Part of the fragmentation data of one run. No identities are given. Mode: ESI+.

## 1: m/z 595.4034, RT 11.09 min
strong (>30%): 252.8781 525.2853 158.9629 282.3134 226.9544 456.8331 527.3122 184.8864 142.0665 294.9391 333.1155 441.2560 186.0791 538.5975

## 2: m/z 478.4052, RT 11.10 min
strong (>30%): 441.2973
medium (5-30%): 433.3333 136.0064 158.9780 333.1518 442.2263 475.2852 312.0925 475.7886 256.2961 337.1516 345.9109 475.3199 476.5006

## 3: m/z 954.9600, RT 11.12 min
strong (>30%): 522.5963 523.5953
medium (5-30%): 362.9236 226.9525 524.5941 534.5689 404.9268 651.8583 265.9639 114.0578 158.9637 271.0491 494.8516 227.1974

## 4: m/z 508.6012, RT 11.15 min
strong (>30%): 441.3002 442.3008 437.2366 438.2429 270.3089 226.9459 265.9760 461.2241 285.1259 453.7886 506.5266 410.9208 505.5365 439.2450

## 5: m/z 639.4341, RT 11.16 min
strong (>30%): 571.3159 513.2539 158.9702 553.3117 283.2627 283.0230 226.9467 636.5057 254.1375 636.4003 255.2267 519.2580 567.8978 636.4553

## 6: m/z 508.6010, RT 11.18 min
strong (>30%): 226.9519 441.2997 417.2536 256.2999 321.2044 506.5679 437.2317 469.3315 215.9330 275.1053 256.2704 438.2321 460.2118 240.2637

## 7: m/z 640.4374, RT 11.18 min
strong (>30%): 570.3156 569.3066 362.9346 365.9244 269.1673 186.0969 127.0318 184.8909 503.0717 298.1707 307.7573 638.3143 638.6823 352.8041

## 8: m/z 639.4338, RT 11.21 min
strong (>30%): 569.3162 265.9651 158.9623 226.9490 636.4468 637.3849 362.9282 171.0634 458.0638 175.0895 597.4313 634.2149 452.4596 621.3917

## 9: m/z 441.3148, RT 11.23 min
strong (>30%): 438.5028 439.5065
medium (5-30%): 439.2408 438.2425 243.2893 438.3915 242.2827 287.1528
weak (<5%): 199.0068 400.2145 438.7832 331.0437 399.2159 400.1787

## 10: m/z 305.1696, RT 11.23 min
strong (>30%): 303.1039 303.1435 134.1465 130.0052 236.9846 212.2389 292.2942 267.1737 237.1776
medium (5-30%): 138.8752

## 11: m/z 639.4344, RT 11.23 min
strong (>30%): 226.9501 569.3020 636.4495 283.2661 637.5182 200.9568 311.3007 313.3158 570.3317 200.1059 575.3826 221.1459 284.2704 391.1898

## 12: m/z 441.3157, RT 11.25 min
strong (>30%): 438.5035 439.5072
medium (5-30%): 439.2463 439.4622 226.9492
weak (<5%): 271.1533 381.4595 243.1166 427.2707 437.4215 438.4569 242.2890 287.1428 232.0907

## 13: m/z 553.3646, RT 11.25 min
strong (>30%): 497.2799 551.3574 498.2811
medium (5-30%): 550.6276 441.2164 122.0958 551.6321 499.2822 443.2295 551.8507 385.1526 216.8586 441.3087 226.9479

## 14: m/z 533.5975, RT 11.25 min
strong (>30%): 226.9509 158.9650 531.3868 284.2964
medium (5-30%): 531.3553 265.9615 255.2838 282.3154 401.9376 530.3408 254.2837 397.1990 464.2430 129.9916

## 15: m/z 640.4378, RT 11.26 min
strong (>30%): 569.3171 108.0823 299.1309 597.4171 413.3327 158.9656 393.2037 109.0869 362.9307 405.2822 135.0042 593.2659 283.2639 392.2257

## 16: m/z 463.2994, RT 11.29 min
strong (>30%): 463.2985
medium (5-30%): 393.2138 226.9511 158.9657 419.3120 259.1208 395.2151 400.2708 133.0932 232.0940 298.0275 215.0925 461.3513 252.8649

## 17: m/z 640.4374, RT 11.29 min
strong (>30%): 569.3230 348.1342 199.0969 227.9535 284.2742 357.2371 447.9006 230.1156 227.1190 265.9659 573.3395 228.9580 638.5833 108.0752

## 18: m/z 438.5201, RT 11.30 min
strong (>30%): 366.1213 214.2639 212.2241 132.0779 301.1851 391.8193 285.2942 284.0553 371.2410 436.7177 436.2188 165.0070 287.1558 322.8652

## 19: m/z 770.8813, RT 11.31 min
strong (>30%): 226.9510 498.8982 430.9099
medium (5-30%): 362.9234 158.9645 122.0953 431.9139 566.8885 294.9443 634.8741 633.7132 108.0811 608.8854 322.9295

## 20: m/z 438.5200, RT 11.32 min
strong (>30%): 364.9944 236.9961 371.8232 372.9829 226.9470 300.9842 214.2489 402.1102 280.7010 252.8763 371.1716 244.1966 265.9642 301.0256

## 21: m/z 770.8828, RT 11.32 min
strong (>30%): 226.9501 498.9003 430.9135 566.8857
medium (5-30%): 158.9655 634.8699 766.6969 239.9953 294.9322 469.9244 704.8607 129.9876 416.1808 175.0600

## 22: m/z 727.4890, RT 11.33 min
strong (>30%): 226.9503 320.8609 657.4022 685.4258 456.8342 301.0083 388.8479 267.1858 420.8907 725.4476 421.2378 226.9740 687.4380 385.1863

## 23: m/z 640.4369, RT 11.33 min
strong (>30%): 226.9489 251.1232 570.3086 209.0412 259.1483 336.9264 200.9505 579.8857 620.7005 593.5981 597.5316 122.0972 282.8253 430.9187

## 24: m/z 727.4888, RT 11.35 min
strong (>30%): 226.9508 685.4298 320.8661 592.8075 725.6859 724.6381 686.4309 593.8252 158.9610 528.8498 285.0546 216.1313 350.9369 165.0116

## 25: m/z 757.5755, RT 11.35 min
strong (>30%): 226.9520 200.9494 132.9868 755.4597 335.8930 677.7341 650.5925 430.9165 545.5724 754.5020 457.8275 222.0779 337.1341 660.3790

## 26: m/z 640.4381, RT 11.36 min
strong (>30%): 413.2450 226.9509 158.9616 613.3448 129.0512 333.9484 265.9592 570.3124 174.0503 468.8437 495.2816 315.9296 594.4734 597.2291

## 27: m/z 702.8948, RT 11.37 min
strong (>30%): 430.9112 226.9507
medium (5-30%): 566.8904 362.9218 498.8964 158.9619 701.3897 431.9120 294.9375 500.8982 634.8813 469.9257 97.0297 636.8699

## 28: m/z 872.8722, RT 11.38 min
strong (>30%): 226.9530 566.8903
medium (5-30%): 430.9096 455.3147 158.9623 441.2908 362.9264 498.9128 438.5039 869.5814 456.3083 702.8521 226.9914 870.7920

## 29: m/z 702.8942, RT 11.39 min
strong (>30%): 430.9124 226.9514 362.9255
medium (5-30%): 158.9616 498.9015 566.8887 701.3935 294.9432 634.8770 431.9152 699.3920 297.1058 320.8578 177.1273

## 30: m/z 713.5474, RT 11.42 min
strong (>30%): 226.9484 711.4254 430.9126 158.9627 702.8556 306.9336 161.0231 228.0995 449.9051 649.4670 243.1280 369.2071 244.1250 268.7720

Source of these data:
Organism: Cyanobacteria
Acquired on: maXis
Preparation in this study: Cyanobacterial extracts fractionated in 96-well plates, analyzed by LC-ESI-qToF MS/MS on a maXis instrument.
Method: LC-ESI-qToF MS/MS, maXis
Data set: Cyanobacteria
Accession: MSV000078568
